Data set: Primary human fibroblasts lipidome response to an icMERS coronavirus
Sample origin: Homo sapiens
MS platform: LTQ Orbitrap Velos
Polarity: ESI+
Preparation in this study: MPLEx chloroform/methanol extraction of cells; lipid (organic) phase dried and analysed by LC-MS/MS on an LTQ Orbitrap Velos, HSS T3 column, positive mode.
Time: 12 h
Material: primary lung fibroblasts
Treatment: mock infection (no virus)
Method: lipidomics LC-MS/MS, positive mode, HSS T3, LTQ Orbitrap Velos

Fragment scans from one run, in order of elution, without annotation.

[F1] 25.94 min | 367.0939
m_z: [97.1105,123.1404,137.1643,139.1389,151.1177,163.2013,165.1932,179.2108,193.1924,205.1814,293.2972,301.2534,307.3817,309.0745,310.2450,311.1871,321.1870,323.3007,340.1043,348.2427,349.3928]
rel_int: [0.078,0.154,0.063,0.032,0.053,0.050,0.031,0.043,0.043,0.043,0.040,0.044,0.043,1.000,0.039,0.062,0.036,0.046,0.385,0.036,0.458]

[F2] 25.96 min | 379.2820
m_z: [136.9305,153.0475,193.1709,195.1800,209.1729,237.2819,239.1867,251.1697,255.1947,279.2387,294.2033,304.2757,319.1611,320.1211,321.3369,323.2767,333.2865,334.3475,337.2510,343.4135,361.3661,362.2851]
rel_int: [0.045,0.049,0.109,0.072,0.068,0.044,0.066,0.063,0.050,0.136,0.043,0.046,0.542,0.111,0.051,0.104,0.041,0.719,0.088,0.214,1.000,0.199]

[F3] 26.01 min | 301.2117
m_z: [83.0853,141.9981,159.2030,173.1516,175.2244,180.1352,189.1620,199.1786,213.0544,217.1599,217.9432,231.2257,241.2517,243.1250,245.1936,255.3161,258.1676,267.3023,273.2767,283.2736,284.3093,285.3174]
rel_int: [0.110,0.163,0.109,0.231,0.232,0.087,0.389,0.095,0.093,0.688,0.111,0.095,0.148,0.271,0.356,0.287,0.204,0.160,0.305,1.000,0.933,0.112]

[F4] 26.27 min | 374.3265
m_z: [142.9436,183.7819,277.0943,334.2514]
rel_int: [0.918,0.732,1.000,0.821]

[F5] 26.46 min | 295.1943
m_z: [95.0853,109.1009,111.1165,123.0807,123.1171,137.1330,166.1902,172.2067,178.8118,207.1019,235.9338,295.1942]
rel_int: [0.008,0.017,0.007,0.008,0.015,0.008,0.007,0.006,0.006,0.008,0.005,1.000]

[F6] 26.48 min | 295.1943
m_z: [81.0861,97.0794,109.1326,111.0892,125.0550,135.1623,137.1740,151.1202,165.1479,193.2325,207.2358,217.1891,221.1580,233.2529,235.2050,239.2594,253.2386,259.3070,263.2223,277.2796,278.2480,295.1917]
rel_int: [0.038,0.102,0.144,0.068,0.044,0.038,0.140,0.164,0.105,0.143,0.089,0.047,0.074,0.042,0.080,0.091,0.104,0.129,0.102,1.000,0.080,0.386]

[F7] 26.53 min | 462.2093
m_z: [184.8889,223.9781,224.9789,459.1775]
rel_int: [0.115,0.156,1.000,0.052]

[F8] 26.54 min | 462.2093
m_z: [155.1703,184.9071,207.0360,241.2075,285.1622,301.2836,333.2887,350.4218,365.3429,376.3168,378.2319,379.2014,403.3195,404.4106,405.4153,418.3132,419.3251,420.1835,427.4043,445.4793,446.2763,455.0810]
rel_int: [0.059,0.147,0.181,0.155,0.050,0.192,0.084,0.054,0.055,0.120,0.070,0.054,0.476,0.062,0.130,0.136,0.111,0.063,0.125,1.000,0.740,0.075]

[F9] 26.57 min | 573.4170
m_z: [295.2118,309.3791,317.0290,318.2666,333.1065,344.3466,407.4496,426.5072,455.2797,474.7233,489.2466,510.5405,513.3762,515.4200,527.4534,528.3570,537.4290,538.4791,555.6566,556.5284,557.5803,565.0145]
rel_int: [0.438,0.198,0.333,0.199,0.313,0.308,0.250,0.841,0.397,0.228,0.295,0.232,0.523,0.363,0.319,0.188,0.258,0.332,1.000,0.540,0.229,0.175]

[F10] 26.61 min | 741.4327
m_z: [387.3769,463.2946,484.1821,485.2952,550.5436,579.7812,599.2238,621.7193,643.0037,646.1432,655.3578,656.9721,659.5796,665.5313,681.6462,682.6725,683.5103,696.9703,708.5256,711.6884,723.5949,724.6700]
rel_int: [0.148,1.000,0.114,0.347,0.133,0.136,0.115,0.142,0.130,0.126,0.189,0.473,0.110,0.377,0.165,0.108,0.202,0.108,0.273,0.242,0.451,0.609]

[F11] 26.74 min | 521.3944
m_z: [299.2381,317.1426,327.3079,333.2588,349.2728,406.7200,431.2841,436.2780,445.4504,447.3354,459.3130,461.3383,462.4355,463.4315,476.4667,477.5622,485.5205,486.4773,489.5140,503.4778,504.4489,505.3000]
rel_int: [0.089,0.077,0.066,0.069,0.068,0.059,0.090,0.079,0.091,0.085,0.089,0.300,0.215,0.193,0.101,0.065,0.106,0.080,0.201,0.913,1.000,0.072]

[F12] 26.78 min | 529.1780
m_z: [217.0216,283.3482,313.2538,323.2698,340.1362,357.2468,371.1245,374.7328,412.0740,441.4238,444.1127,445.2107,469.2569,470.3064,471.3268,473.4687,484.3840,485.1331,487.4704,510.4372,511.3773,512.3603]
rel_int: [0.116,0.122,0.127,0.110,0.126,0.095,0.132,0.093,0.115,0.155,0.286,0.165,0.251,0.106,0.260,0.152,0.106,0.206,0.218,0.104,1.000,0.792]

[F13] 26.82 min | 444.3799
m_z: [285.3214,301.3040,309.1209,310.3829,324.3229,325.2263,326.2283,327.3019,357.9913,359.1514,359.9943,366.4298,370.2732,384.2013,385.2428,398.7952,399.4516,419.3968,426.2977,427.3108,429.1257,436.0077]
rel_int: [0.179,0.117,0.092,0.127,0.086,0.179,0.086,0.078,0.084,0.284,0.109,0.100,0.107,0.087,0.230,0.171,0.264,0.124,1.000,0.677,0.215,0.075]

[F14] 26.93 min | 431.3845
m_z: [95.0549,131.0164,149.1389,163.1084,173.1054,181.1305,191.1023,198.2144,208.2374,209.1278,226.1712,227.2377,228.1897,244.0903,321.0596,386.3232,413.3456]
rel_int: [0.038,0.035,0.051,0.128,0.295,0.040,0.075,0.048,0.046,0.137,0.083,0.031,0.198,1.000,0.048,0.048,0.038]

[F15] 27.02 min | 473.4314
m_z: [128.8573,312.3159,327.1113,334.9275,361.2770,385.2842,387.3091,389.1183,390.2076,392.3876,399.2454,410.3074,414.7488,415.4010,417.3245,418.2397,430.5134,437.3392,442.3704,448.2145,455.4107,456.4778]
rel_int: [0.167,0.188,0.108,0.103,0.097,0.130,0.148,0.185,0.115,0.157,0.211,0.125,0.112,0.217,0.466,0.095,0.098,0.195,0.098,0.113,1.000,0.748]

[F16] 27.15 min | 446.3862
m_z: [109.1230,255.2997,287.2353,326.3770,351.3848,355.2715,362.1401,386.1440,387.1849,388.3940,389.2877,390.3689,400.4214,401.4525,410.4445,411.3474,423.5172,428.4288,429.2469,430.1345,431.2648,438.5105]
rel_int: [0.061,0.065,0.083,0.101,0.056,0.055,0.142,0.121,0.141,0.108,0.133,0.144,0.074,0.260,0.065,0.151,0.086,0.635,0.457,1.000,0.176,0.082]

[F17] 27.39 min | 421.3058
m_z: [193.1163,239.2132,321.3289,333.3994,361.2191,375.4570,376.2816,385.4706,403.3663,404.2523]
rel_int: [0.050,0.055,0.043,0.033,0.116,0.048,1.000,0.046,0.900,0.066]

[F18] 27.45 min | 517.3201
m_z: [117.0406,154.1345,185.0286,307.2235,321.3095,323.2016,328.3553,377.2962,391.3404,401.1379,431.3943,433.1163,441.0223,445.8468,457.4565,459.3658,471.5089,473.1649,487.0531,499.4447,500.2794,508.8644]
rel_int: [0.146,0.084,0.074,0.124,0.929,1.000,0.074,0.111,0.175,0.079,0.172,0.331,0.078,0.078,0.130,0.197,0.111,0.100,0.244,0.674,0.209,0.080]

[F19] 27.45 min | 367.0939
m_z: [90.9113,95.0853,97.1010,100.0634,109.1007,111.1173,123.1168,125.1321,149.1349,149.8748,162.2000,163.2008,223.1190,223.7543,349.3381]
rel_int: [0.309,0.696,0.455,0.317,0.513,0.528,1.000,0.396,0.304,0.318,0.283,0.285,0.334,0.343,0.338]

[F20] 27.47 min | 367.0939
m_z: [95.0806,123.1022,137.0685,165.1470,179.0872,181.1016,191.1697,207.1974,279.3131,308.9861,311.3539,325.3532,331.3986,335.2949,340.0637,349.3839,350.3029]
rel_int: [0.031,0.051,0.078,0.061,0.041,0.046,0.032,0.040,0.043,1.000,0.034,0.053,0.126,0.062,0.283,0.392,0.038]

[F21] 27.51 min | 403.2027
m_z: [283.3166,284.2730,319.2646,329.2182,347.1496,348.2205,359.2556,385.2372,386.2856]
rel_int: [0.099,0.031,0.045,0.185,1.000,0.108,0.041,0.222,0.046]

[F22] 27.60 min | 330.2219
m_z: [98.9840,105.9187,128.9538,130.0863,185.0719,220.0178,227.2016,270.2428]
rel_int: [0.327,0.197,0.820,0.424,0.199,0.231,0.214,1.000]

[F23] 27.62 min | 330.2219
m_z: [182.0824,201.1166,244.9475,251.0552,252.1874,253.0012,253.9471,255.0471,267.2787,269.2763,270.2592,271.2275,272.2496,273.0135,274.0575,284.3100,285.2170,288.2560,303.3262,311.8096,313.2804,320.7993]
rel_int: [0.051,0.089,0.244,0.073,0.077,0.165,0.113,0.076,0.113,0.050,1.000,0.059,0.172,0.042,0.071,0.087,0.149,0.075,0.047,0.144,0.157,0.042]

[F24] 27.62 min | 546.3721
m_z: [104.1069,109.0226,116.0103,146.9812,199.7780,357.7235,465.8273,487.2795]
rel_int: [0.451,0.076,0.073,0.142,0.066,0.069,0.069,1.000]

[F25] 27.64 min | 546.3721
m_z: [217.1430,235.2097,236.0288,254.0530,309.3242,311.1345,359.1347,416.2007,441.7372,459.3468,461.1406,464.3160,483.2894,487.2792,488.3746,495.7875,497.7131,501.4669,502.1463,519.4277,528.3132,529.3521]
rel_int: [0.034,0.044,0.047,0.045,0.067,0.047,0.047,0.101,0.039,0.046,0.188,0.045,0.129,0.844,0.075,0.047,0.046,0.090,0.211,0.041,0.224,1.000]

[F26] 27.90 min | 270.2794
m_z: [82.0885,83.0904,124.0634,133.0373,156.0966,170.0876,207.1403,208.9475,211.2149,213.2324,228.1265,235.2686,238.2068,246.9829,252.2378,253.2993,253.9564]
rel_int: [0.036,0.035,0.069,0.081,0.031,0.060,0.230,0.038,0.122,0.144,0.238,0.103,0.045,0.033,0.535,1.000,0.117]

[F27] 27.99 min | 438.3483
m_z: [133.1682,212.0918,235.2581,271.0121,293.1923,294.2546,317.2414,322.2393,352.9260,360.3165,379.2963,382.3188,383.1044,392.7221,393.3915,395.3056,399.7791,402.2869,403.2571,420.3904,421.3620,429.3700]
rel_int: [0.067,0.044,0.051,0.045,0.062,0.123,0.064,0.064,0.096,0.063,0.047,0.080,0.264,0.177,0.427,0.098,0.067,0.044,0.055,0.720,1.000,0.126]

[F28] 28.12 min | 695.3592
m_z: [317.6665,366.0932,439.7543,516.3517,571.3722,579.4863,594.4727,597.5295,598.2396,607.5949,610.3510,611.5853,635.5656,637.4719,642.4900,646.4846,659.0719,663.4646,676.4877,677.6390,678.4090,683.9836]
rel_int: [0.376,0.378,0.573,0.533,0.418,0.358,1.000,0.285,0.299,0.352,0.540,0.345,0.587,0.739,0.352,0.393,0.535,0.343,0.470,0.640,0.429,0.725]

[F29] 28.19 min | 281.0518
m_z: [90.9755,95.0851,104.9926,109.1006,123.1170,163.9311,171.0814,202.1559,248.1429,253.1147,263.2354,281.0513]
rel_int: [0.006,0.014,0.012,0.017,0.015,0.006,0.008,0.007,0.007,0.008,0.010,1.000]

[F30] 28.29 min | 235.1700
m_z: [69.0527,105.1424,118.0491,119.0640,121.1185,124.9868,149.0989,151.1712,160.9808,165.0779,175.2209,179.1294,189.2127,192.1497,193.1525,194.1499,203.1560,217.1946,219.2393]
rel_int: [0.032,0.048,1.000,0.032,0.077,0.081,0.033,0.255,0.041,0.179,0.102,0.352,0.060,0.045,0.178,0.031,0.085,0.568,0.041]
